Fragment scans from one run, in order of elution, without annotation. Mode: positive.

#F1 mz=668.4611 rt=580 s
644.0955|1000
447.2909|923
644.4307|731
389.2475|547
505.3283|502
117.0941|478
644.7706|437
175.1372|412
476.3028|393
133.0895|355
621.4109|315
563.3733|256
648.7693|241
409.2691|234
89.0637|228
99.0858|228
349.1869|223
418.2525|223

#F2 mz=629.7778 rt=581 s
628.1601|1000
627.9083|703
175.1363|375
389.2513|367
117.0951|363
447.2939|345
505.3366|311
563.3745|309
108.0904|290
626.6726|285
87.0482|233
626.9268|228
233.1776|221
313.2012|207
115.0795|205
493.3005|205
377.2181|197
626.4262|196

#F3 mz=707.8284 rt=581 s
133.0907|1000
117.0951|952
175.1362|889
157.1263|773
653.4209|648
89.0634|624
177.1164|614
115.0793|497
233.1777|487
87.0477|460
705.1164|449
463.2870|382
491.3199|369
695.4640|365
651.4339|362
410.2532|360
705.7548|345
653.7616|332

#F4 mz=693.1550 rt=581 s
691.4742|1000
117.0946|994
690.4530|930
690.7780|859
175.1368|807
99.0843|704
133.0905|704
157.1267|609
690.1156|593
115.0792|516
89.0640|515
691.4254|487
87.0492|477
690.9684|459
673.4510|434
691.0893|427
447.2996|399
361.2202|394

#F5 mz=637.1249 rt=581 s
117.0953|1000
447.2957|980
505.3348|706
389.2533|630
461.2943|619
634.7513|590
634.4159|558
635.4112|537
432.2720|503
319.1746|483
634.0778|476
313.1995|454
377.2154|453
380.2478|429
563.3784|414
635.0879|413
614.7482|405
438.2874|402

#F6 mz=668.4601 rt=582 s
644.4369|1000
644.0992|826
117.0950|750
175.1355|593
447.2932|579
664.9341|518
644.7676|460
331.1959|455
389.2488|434
132.1060|399
665.1844|339
87.0489|335
417.2708|325
505.3316|307
157.1288|290
563.3742|286
615.0825|280
665.4319|280

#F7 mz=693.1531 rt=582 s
691.4780|1000
117.0951|892
175.1369|702
690.4485|645
133.0899|625
99.0855|553
157.1255|536
87.0495|447
115.0786|446
690.7718|425
449.2733|416
535.3422|405
108.0904|382
432.2745|371
690.1067|367
389.2509|366
419.2644|366
691.4189|362

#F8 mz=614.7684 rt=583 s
117.0943|1000
389.2532|627
447.2926|621
175.1368|592
391.2304|578
563.3771|575
449.2732|527
157.1258|504
108.0906|501
87.0481|492
99.0843|418
233.1785|413
505.3369|392
115.0793|389
133.0904|376
507.3136|371
613.1467|350
417.2679|336

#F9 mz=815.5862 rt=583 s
813.2266|1000
812.8928|870
117.0945|851
813.5637|805
175.1361|781
505.3354|755
447.2914|733
563.3759|708
389.2561|593
157.1259|545
737.4952|505
813.8982|498
621.4176|494
99.0848|472
679.4610|458
233.1781|453
795.5449|446
764.8672|412

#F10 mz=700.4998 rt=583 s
697.7881|1000
697.4548|954
698.1228|779
698.4554|604
117.0948|506
644.0980|448
99.0854|393
678.4556|378
133.0890|372
678.7926|363
175.1370|335
447.2888|292
678.1186|285
698.7944|268
87.0488|257
644.4309|253
157.1274|245
505.3344|226

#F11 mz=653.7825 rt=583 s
629.7606|1000
629.4269|800
630.0891|711
117.0951|663
175.1370|638
389.2526|531
505.3323|459
99.0852|430
563.3727|355
313.2041|344
371.2411|303
447.2917|299
133.0908|280
634.4212|250
621.4186|243
429.2859|237
351.2262|226
533.3354|218

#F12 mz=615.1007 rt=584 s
117.0956|1000
447.2948|944
175.1360|756
389.2531|691
505.3335|562
563.3760|547
233.1773|528
613.4014|525
115.0792|468
313.2007|450
87.0495|436
89.0655|388
157.1257|374
99.0838|371
391.2337|368
613.1415|365
446.2808|340
612.8931|313

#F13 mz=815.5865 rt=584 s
813.2292|1000
813.5627|846
447.2956|794
812.8923|699
621.4207|652
505.3365|627
764.5325|616
679.4594|587
117.0952|584
175.1360|517
563.3756|507
756.5027|479
389.2534|475
764.1923|468
813.9017|458
186.1273|413
737.5038|382
157.1255|381

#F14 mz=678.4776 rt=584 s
675.4383|1000
675.6909|963
675.9411|631
676.1918|423
676.4420|304
117.0946|256
87.0490|184
99.0848|181
157.1259|177
133.0908|176
405.2474|150
175.1394|146
447.2952|143
233.1750|120
108.0895|117
115.0795|115
505.3320|110
177.1163|99

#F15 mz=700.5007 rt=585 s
678.4536|1000
697.4507|808
698.1204|747
697.7878|712
117.0960|635
678.1190|591
678.7900|503
393.2101|503
505.3327|461
175.1350|441
447.2931|433
440.2687|424
389.2506|408
698.4642|399
469.2919|390
498.3089|364
133.0895|329
411.2500|327

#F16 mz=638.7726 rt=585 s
389.2545|1000
615.0840|886
117.0951|841
447.2972|820
614.7530|745
505.3294|724
313.2012|665
233.1780|535
331.2097|516
99.0867|493
377.2166|484
619.4184|440
635.4157|427
177.1174|420
461.2842|420
409.2700|378
371.2455|367
563.3780|352

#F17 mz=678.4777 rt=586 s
675.9425|1000
675.4347|942
675.6926|885
676.1917|843
117.0957|707
175.1370|507
99.0851|391
157.1261|357
87.0489|348
133.0890|338
115.0788|332
447.2938|324
676.4415|311
233.1772|301
349.1842|300
89.0646|295
389.2520|277
563.3759|258

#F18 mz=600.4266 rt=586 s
117.0942|1000
175.1364|847
108.0906|845
447.2940|845
389.2524|763
405.2494|554
331.2127|528
157.1265|490
505.3364|483
563.3735|419
347.2076|417
419.2646|371
597.4282|368
233.1776|359
87.0483|357
79.0696|350
133.0906|328
463.2904|310

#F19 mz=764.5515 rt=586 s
707.4737|1000
707.8054|856
708.1381|600
117.0948|489
761.1649|452
175.1370|412
761.4961|408
447.2936|341
157.1260|334
496.3310|330
438.2902|314
467.3121|291
409.2656|289
679.4601|262
115.0800|260
708.4694|258
505.3301|246
761.8304|240

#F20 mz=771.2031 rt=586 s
117.0947|1000
175.1368|914
460.3026|783
409.2697|736
431.2814|675
489.3233|652
115.0789|636
467.3089|612
402.2602|609
157.1269|595
496.3311|592
99.0843|549
547.3660|539
447.2896|538
438.2894|532
133.0888|521
233.1788|514
87.0491|494

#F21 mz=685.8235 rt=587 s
447.2861|1000
682.7812|771
117.0947|752
505.3325|711
389.2468|608
683.1161|579
683.4470|550
663.4448|466
663.7762|448
664.1149|435
683.7809|417
133.0908|415
349.1830|404
175.1352|404
621.4053|354
177.1169|321
563.3741|318
476.2956|312

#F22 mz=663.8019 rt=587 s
117.0946|1000
157.1257|575
133.0902|568
87.0487|560
99.0840|493
175.1377|493
505.3326|448
115.0800|436
108.0913|411
389.2541|385
233.1785|380
447.2940|374
653.4044|331
347.2045|315
661.4254|305
446.2879|304
537.3246|296
419.2664|292

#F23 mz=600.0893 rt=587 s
596.9219|1000
389.2518|890
505.3321|854
117.0949|780
175.1356|629
447.2849|600
157.1270|589
87.0494|557
347.2062|434
371.2462|413
563.3737|398
108.0895|396
331.2080|392
438.2848|386
405.2433|373
506.3406|362
313.1979|337
593.3818|330

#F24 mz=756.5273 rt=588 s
496.3302|1000
438.2881|973
467.3110|971
117.0952|814
409.2693|716
525.3480|666
447.2926|597
380.2519|490
438.7928|482
389.2515|476
175.1359|471
505.3311|460
554.3738|455
467.8149|453
409.7715|414
496.8309|402
583.3939|380
621.4147|373

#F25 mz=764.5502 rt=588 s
707.8064|1000
496.3314|778
707.4724|761
741.8265|707
117.0944|693
761.4960|681
175.1366|667
438.2910|662
447.2963|630
742.1619|626
467.3093|620
380.2471|520
741.4919|519
708.1375|470
679.4617|467
409.2717|462
157.1246|461
525.3558|449

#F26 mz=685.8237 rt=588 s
663.7789|1000
663.4477|774
664.1142|584
505.3330|531
389.2451|463
447.2843|454
563.3674|421
117.0939|396
683.1083|355
683.4457|355
682.7762|337
349.1866|326
621.4135|311
679.4547|286
476.2999|285
133.0900|284
175.1361|277
664.4430|242

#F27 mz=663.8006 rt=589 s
117.0946|1000
108.0901|754
175.1371|735
447.2916|711
505.3331|564
87.0482|525
233.1783|488
653.4066|441
115.0787|439
389.2519|422
563.3730|417
99.0851|400
157.1246|387
660.6729|382
133.0905|363
490.3150|350
621.4223|348
595.3627|345

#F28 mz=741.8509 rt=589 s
117.0950|1000
175.1352|742
115.0786|516
99.0860|445
233.1779|427
157.1263|403
739.4810|380
87.0491|335
687.4528|306
133.0899|299
739.1414|286
692.7975|274
108.0910|270
738.8027|263
687.7958|259
177.1162|258
688.1180|253
519.3351|243

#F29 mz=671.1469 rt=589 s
117.0945|1000
669.4592|906
447.2953|860
389.2520|773
668.4374|759
175.1364|720
454.2879|658
505.3365|637
648.7676|630
133.0886|619
668.0977|552
668.7690|551
563.3746|545
483.3071|525
396.2403|514
425.2676|500
649.1062|473
409.2679|468

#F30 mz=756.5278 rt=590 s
467.3107|1000
438.2908|744
447.2932|731
409.2688|722
525.3528|707
117.0949|701
496.3301|654
175.1362|533
496.8336|456
525.8543|419
389.2519|407
467.8132|397
380.2490|396
438.7888|390
554.3713|390
233.1784|377
583.3919|351
157.1263|345

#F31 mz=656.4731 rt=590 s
653.4266|1000
653.6761|802
653.9288|668
654.0978|480
654.1779|429
654.4341|401
447.2957|360
461.2942|358
117.0952|346
653.7661|331
389.2516|305
133.0902|256
432.2745|256
175.1358|247
380.2492|241
505.3333|224
403.2508|215
377.2152|212

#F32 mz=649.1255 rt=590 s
175.1372|1000
117.0944|843
447.2933|813
647.4430|606
493.3013|553
389.2541|538
157.1249|529
87.0490|511
108.0887|463
505.3374|461
115.0806|455
563.3752|444
233.1793|423
435.2589|397
99.0847|381
621.4166|365
157.1093|340
419.2645|337

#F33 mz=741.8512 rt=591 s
117.0952|1000
175.1364|725
115.0795|483
157.1266|392
687.4562|391
99.0843|359
233.1792|340
87.0485|324
133.0889|320
687.7818|291
688.1234|270
505.3235|248
726.8176|244
665.4406|211
405.2460|200
144.0801|193
738.8251|188
687.1345|184

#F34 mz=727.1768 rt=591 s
117.0953|1000
133.0900|521
724.4687|499
99.0853|385
233.1779|365
115.0799|356
157.1247|342
461.2897|337
410.2603|317
707.4689|317
468.2962|313
673.1038|300
447.2949|297
177.1167|295
108.0903|290
672.7770|290
446.2852|285
519.3281|285

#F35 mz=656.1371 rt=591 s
653.4280|1000
117.0953|823
447.2942|803
653.6778|732
389.2530|715
653.9273|611
505.3359|593
175.1348|570
374.2289|553
377.2149|545
654.4369|540
403.2509|527
432.2744|510
654.0978|502
313.2013|497
380.2495|472
432.7706|459
461.2971|429

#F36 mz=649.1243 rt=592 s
117.0950|1000
447.2930|873
389.2539|864
505.3349|760
563.3782|649
175.1365|559
621.4166|542
108.0904|495
647.4708|488
133.0890|467
468.3016|465
115.0787|452
87.0501|444
647.4445|438
157.1266|405
99.0843|392
233.1772|382
377.2129|377

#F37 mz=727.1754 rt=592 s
117.0954|1000
99.0847|883
175.1358|691
723.4717|665
724.1312|617
157.1252|608
108.0904|568
115.0794|544
725.4721|535
133.0905|456
563.3656|427
87.0485|402
673.4471|390
177.1163|377
483.2997|377
681.4503|377
395.2482|373
424.2734|366

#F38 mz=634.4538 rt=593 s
631.6649|1000
631.9146|768
631.4122|727
632.1647|536
117.0950|263
621.4199|229
447.2937|228
175.1367|227
389.2550|224
505.3359|219
563.3781|216
632.4178|200
108.0905|185
391.2336|179
115.0792|162
233.1794|150
449.2744|125
87.0482|121

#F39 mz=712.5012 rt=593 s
117.0955|1000
175.1373|804
709.4601|654
709.7925|418
133.0910|398
233.1784|362
419.2654|359
99.0849|358
710.4647|342
115.0799|338
663.4467|320
89.0640|312
417.2693|305
405.2478|298
177.1162|296
710.9788|295
157.1247|294
681.4341|285

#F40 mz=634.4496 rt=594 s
631.6652|1000
631.4138|938
631.9150|591
632.1652|471
117.0949|428
447.2952|379
87.0488|302
389.2536|251
505.3373|235
563.3755|226
175.1361|221
157.1253|215
632.4195|204
507.3152|199
99.0846|191
233.1763|190
449.2734|184
621.4183|179

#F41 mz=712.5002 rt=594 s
117.0959|1000
709.4650|907
175.1375|824
710.4804|786
157.1266|684
447.2896|658
99.0847|646
133.0890|629
424.2769|621
108.0896|600
651.4299|566
87.0501|562
389.2462|542
468.3044|537
417.2685|507
695.4554|506
681.4417|502
709.8018|471

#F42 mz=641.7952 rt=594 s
447.2934|1000
389.2538|891
117.0950|845
439.2856|679
505.3352|641
468.3000|557
410.2613|550
497.3221|536
639.4212|453
409.2678|452
391.2321|442
175.1375|419
381.2362|409
526.3430|407
371.2429|396
157.1245|378
380.2470|370
313.1998|357

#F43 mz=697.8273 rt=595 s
696.2180|1000
695.9716|626
117.0955|280
175.1370|245
695.4610|178
115.0784|174
695.1154|165
108.0891|160
87.0483|155
157.1268|155
233.1783|146
447.2957|143
99.0836|139
133.0914|134
694.7827|120
695.2213|119
405.2464|116
417.2680|116

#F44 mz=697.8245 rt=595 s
696.2194|1000
695.9688|697
117.0956|391
175.1372|345
695.4575|232
115.0801|229
133.0899|220
99.0861|218
157.1246|210
361.2246|197
233.1778|186
87.0485|179
419.2625|148
108.0903|147
405.2481|138
447.2854|136
435.2568|129
695.1187|124

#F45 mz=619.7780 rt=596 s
540.0081|1000
117.0946|757
157.1266|712
447.2948|663
347.2091|611
389.2516|603
175.1369|565
505.3386|550
108.0904|547
233.1764|520
477.9913|456
87.0489|453
563.3770|447
405.2442|405
331.2112|348
115.0801|332
616.9022|317
463.2894|291

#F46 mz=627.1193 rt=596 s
389.2514|1000
447.2956|868
175.1366|778
117.0953|761
417.2636|761
446.2893|684
475.3072|658
505.3361|634
504.3278|570
409.2688|565
438.2885|556
624.7501|532
388.2458|512
405.2485|482
625.4193|475
563.3762|458
533.3475|452
467.3072|449

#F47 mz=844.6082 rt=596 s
842.5768|1000
790.5250|671
790.1926|625
842.9146|612
842.2419|527
790.8624|385
505.3372|331
447.2947|292
563.3788|250
186.1277|233
621.4207|215
791.1942|210
117.0935|186
737.5020|164
389.2529|163
175.1380|156
679.4588|149
157.1071|135

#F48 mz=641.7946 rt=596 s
389.2516|1000
447.2962|974
639.4213|936
117.0953|889
619.7521|813
619.4183|707
620.0864|687
175.1371|670
563.3770|611
409.2701|597
505.3335|583
186.1295|554
468.2979|544
313.2021|539
638.6669|491
438.2854|473
638.4166|454
157.1259|440

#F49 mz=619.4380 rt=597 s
540.0092|1000
447.2968|851
175.1371|621
505.3354|614
117.0962|598
389.2513|587
563.3785|576
108.0904|540
157.1262|498
616.6517|418
115.0791|381
87.0484|371
419.2649|368
405.2469|347
593.3843|312
99.0837|289
233.1758|282
331.2124|273

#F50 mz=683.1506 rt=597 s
679.6970|1000
679.4469|834
117.0950|673
679.9452|569
175.1380|516
447.2919|340
664.1144|336
680.4492|331
87.0489|323
133.0897|321
157.1231|321
99.0840|296
681.4421|296
391.2343|289
535.3530|281
419.2649|270
663.4440|268
680.1964|262

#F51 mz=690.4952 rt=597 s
688.1198|1000
687.4514|914
687.7869|826
634.4287|674
117.0955|604
634.0943|523
688.4591|520
505.3325|409
99.0860|386
133.0912|384
175.1369|366
447.2945|365
389.2530|334
417.2687|334
89.0635|321
380.2460|314
233.1765|304
460.3018|303

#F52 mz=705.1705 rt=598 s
683.1289|1000
447.2872|886
682.7946|805
505.3227|726
117.0947|716
683.4617|685
702.1219|652
389.2479|637
563.3622|624
702.7922|612
349.1847|599
175.1363|562
418.2570|469
380.2490|460
702.4623|432
360.2144|422
133.0895|398
115.0800|343

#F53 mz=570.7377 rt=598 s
300.2970|1000
283.2864|965
312.3206|827
311.3171|707
563.3795|621
505.3369|517
282.2844|442

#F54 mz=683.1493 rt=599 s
117.0955|1000
679.6922|768
679.4572|627
175.1354|595
133.0898|530
157.1256|500
389.2511|478
447.2930|445
679.9467|428
505.3365|408
563.3778|408
87.0486|365
680.4551|328
115.0796|327
419.2628|327
653.4117|323
621.4201|320
99.0851|290

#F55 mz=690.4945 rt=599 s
687.4501|1000
117.0947|797
688.1183|682
389.2544|634
688.4551|613
175.1351|612
512.3264|601
687.7833|549
454.2839|542
133.0893|539
447.2950|535
634.4285|525
668.4507|514
99.0845|510
425.2653|503
483.3090|475
157.1251|454
431.2803|453

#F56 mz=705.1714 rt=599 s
682.7911|1000
683.1288|865
683.4619|499
447.2851|489
117.0954|352
476.2980|334
563.3714|305
505.3288|299
175.1355|296
702.8002|290
389.2483|289
702.1240|258
683.7939|258
418.2595|257
703.1279|239
702.4641|207
349.1845|202
407.2260|200

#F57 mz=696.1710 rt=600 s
692.7946|1000
692.4593|677
693.1268|650
693.4633|372
693.7974|183
389.2519|182
117.0946|151
447.2928|150
563.3767|147
505.3358|141
157.1251|137
621.4188|129
175.1373|116
679.4544|115
233.1752|105
396.2433|99
115.0790|98
448.2986|97

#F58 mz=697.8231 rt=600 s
696.2184|1000
695.9700|764
447.2967|636
505.3350|530
389.2531|527
117.0951|510
621.4226|416
454.2867|370
563.3751|362
679.4617|362
175.1363|332
409.2691|320
683.1313|293
87.0484|283
396.2451|283
682.7919|273
157.1267|268
99.0851|267

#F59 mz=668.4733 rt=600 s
117.0952|1000
175.1359|663
87.0488|572
447.2952|545
108.0900|518
505.3345|481
233.1801|468
115.0785|395
99.0858|361
157.1244|353
563.3823|350
665.4417|328
621.4223|324
419.2616|302
389.2531|284
177.1182|264
435.2568|255
429.2876|244

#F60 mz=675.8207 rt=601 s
674.2065|1000
673.9592|605
673.4495|215
447.2957|183
673.7799|181
389.2528|177
117.0959|174
175.1371|164
672.7744|162
461.2922|156
673.1088|154
432.2708|146
133.0906|146
438.2920|141
505.3351|129
490.3160|128
380.2488|125
674.1227|115

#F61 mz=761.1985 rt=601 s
438.2887|1000
467.3109|962
496.3332|843
438.7893|660
467.8159|639
409.2702|624
496.8340|616
447.2948|599
525.3530|587
117.0943|584
389.2526|564
525.8574|530
505.3343|516
409.7731|495
380.2456|483
175.1355|470
679.4640|425
737.5001|416

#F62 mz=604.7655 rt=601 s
117.0963|1000
447.2948|976
108.0921|867
505.3349|841
389.2532|801
87.0479|675
115.0793|646
175.1358|595
563.3785|517
157.1249|473
477.3016|310
137.1107|283
361.2242|281
433.2731|272
375.2379|259
331.2137|254
491.3118|248
166.1324|246

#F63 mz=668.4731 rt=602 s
117.0954|1000
175.1364|797
447.2924|648
108.0897|603
157.1256|595
87.0488|570
389.2521|483
505.3392|474
99.0846|471
233.1800|422
391.2341|416
438.2909|378
493.3018|375
563.3795|371
621.4158|359
665.4468|354
115.0785|353
89.0638|349

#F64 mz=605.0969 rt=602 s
603.4214|1000
117.0954|827
505.3347|599
447.2951|578
389.2516|553
175.1346|472
108.0913|462
563.3741|462
87.0477|458
313.2043|413
99.0844|389
137.1116|371
233.1755|367
489.3288|351
431.2843|328
549.3558|317
433.2795|303

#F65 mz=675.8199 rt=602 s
674.2047|1000
673.9570|649
117.0957|300
432.2736|275
447.2976|250
389.2524|222
461.2933|221
438.2918|178
505.3374|170
519.3348|167
409.2681|166
653.7760|159
233.1783|154
490.3128|150
374.2293|149
621.4172|144
403.2514|144
673.4437|143

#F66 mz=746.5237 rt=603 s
117.0948|1000
115.0804|732
743.5101|610
157.1255|606
744.0035|572
233.1777|546
108.0898|541
175.1374|530
743.7468|436
563.3801|422
744.2437|365
137.1107|335
744.5061|316
697.4673|301
621.4164|291
87.0485|279
743.0130|279
692.1223|273

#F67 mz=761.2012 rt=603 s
438.2905|1000
496.3335|721
467.3102|657
447.2928|653
409.2686|646
438.7929|550
467.8113|549
525.8557|478
389.2516|464
380.2498|445
117.0948|444
554.3747|426
175.1369|421
525.3526|406
496.8311|401
439.2910|350
737.5042|346
505.3355|331

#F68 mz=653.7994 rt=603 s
117.0951|1000
175.1367|782
652.1935|678
108.0903|611
157.1254|567
447.2937|535
115.0785|445
505.3394|441
389.2488|438
621.4189|434
563.3749|358
391.2304|354
137.1118|351
651.9405|316
233.1793|306
99.0844|305
405.2474|304
429.2904|284

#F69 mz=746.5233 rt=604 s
117.0953|1000
175.1365|709
743.9989|610
157.1261|554
743.7515|542
108.0900|472
99.0844|437
743.4932|407
115.0796|386
233.1756|366
447.2928|319
505.3343|318
137.1099|309
744.5002|306
621.4166|305
87.0480|290
692.4604|275
731.4834|263

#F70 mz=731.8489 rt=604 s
117.0953|1000
157.1262|731
175.1373|706
677.7818|685
683.1250|681
233.1766|675
99.0842|653
87.0489|639
108.0896|610
682.7905|610
133.0904|596
391.2316|592
403.2513|532
712.4806|529
668.4403|528
712.1442|523
712.8102|506
709.4703|484

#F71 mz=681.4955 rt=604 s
678.1182|1000
678.4521|758
677.7831|647
678.7844|275
679.4548|207
679.1249|173
447.2925|156
505.3364|131
389.2513|118
117.0960|116
621.4146|107
563.3766|103
175.1351|84
461.2939|83
233.1769|75
380.2485|74
409.2702|71
653.4412|67

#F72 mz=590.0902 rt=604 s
587.5491|1000
588.5521|603
447.2947|385
117.0953|372
389.2545|297
157.1259|276
108.0897|225
233.1779|208
175.1353|191
87.0502|180
563.3793|176
587.3835|173
331.2092|172
505.3411|171
491.3254|156
115.0795|150
506.3445|136
313.2016|118

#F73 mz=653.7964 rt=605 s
117.0954|1000
652.1936|873
447.2945|848
389.2519|847
175.1370|842
505.3343|767
563.3774|744
621.4168|708
651.9411|634
108.0901|585
233.1780|522
99.0838|492
446.2872|477
115.0793|432
157.1256|422
87.0481|409
391.2325|385
405.2474|356

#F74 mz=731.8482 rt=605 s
117.0946|1000
175.1363|645
157.1271|547
133.0886|490
115.0784|488
87.0482|459
410.2599|430
417.2654|410
729.4959|380
677.7811|372
651.4279|364
439.2778|357
725.4681|352
99.0850|350
403.2520|346
709.4651|343
432.2747|337
419.2619|335

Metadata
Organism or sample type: Mus musculus
MS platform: impact
Run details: material: feces; infection phase: post; extract: 50% methanol; treatment: Trypanosoma cruzi infection (CL+Luc); method: LC-MS C18 positive ESI, maXis Impact; health: Chagas disease (infected); time: day 49 post-infection; latitude and longitude as deposited: 32.84 N, 117.26 W
Tags: Chagas, fecal, Trypanosoma cruzi
Repository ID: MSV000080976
